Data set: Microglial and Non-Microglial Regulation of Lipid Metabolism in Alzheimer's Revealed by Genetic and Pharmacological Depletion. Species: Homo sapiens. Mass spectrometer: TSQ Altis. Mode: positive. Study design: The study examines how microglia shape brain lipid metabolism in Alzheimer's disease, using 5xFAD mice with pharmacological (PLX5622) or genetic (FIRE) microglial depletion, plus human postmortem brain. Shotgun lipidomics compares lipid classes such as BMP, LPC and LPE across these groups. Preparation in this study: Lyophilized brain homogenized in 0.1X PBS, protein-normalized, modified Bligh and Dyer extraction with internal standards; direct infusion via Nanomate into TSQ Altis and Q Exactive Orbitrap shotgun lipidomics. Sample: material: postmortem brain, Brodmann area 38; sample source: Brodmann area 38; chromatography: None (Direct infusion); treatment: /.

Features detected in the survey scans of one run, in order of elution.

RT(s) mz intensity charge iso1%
353 642.3 3.4e5 - -
353 624.0 3.1e5 - -
353 668.1 3.0e5 - -
354 771.2 4.6e5 - -
354 730.2 4.1e5 - -
354 865.1 3.8e5 - -
354 621.5 3.6e5 - -
354 689.8 3.6e5 - -
354 623.6 3.1e5 - -
354 903.6 3.1e5 - -
354 677.5 3.1e5 - -
354 923.7 3.4e5 - -
354 672.8 3.2e5 - -
354 700.7 3.0e5 - -
355 603.4 5.0e5 - -
355 604.2 3.3e5 - -
355 630.2 3.0e5 - -
356 714.9 6.0e5 - -
356 632.0 3.4e5 - -
356 899.1 3.3e5 - -
356 641.9 3.2e5 - -
356 727.8 3.1e5 - -
357 645.5 8.7e5 - -
357 647.4 8.0e5 - -
357 646.4 7.4e5 - -
357 629.6 3.5e5 - -
357 852.9 3.5e5 - -
357 671.1 3.3e5 - -
357 666.1 3.2e5 - -
358 896.4 5.5e5 - -
358 749.6 4.5e5 - -
358 710.8 4.1e5 - -
358 914.1 4.0e5 - -
358 633.0 4.0e5 - -
358 658.6 3.2e5 - -
358 718.0 3.1e5 - -
358 631.0 3.5e5 - -
358 685.7 3.1e5 - -
358 912.6 3.0e5 - -
358 699.9 3.0e5 - -
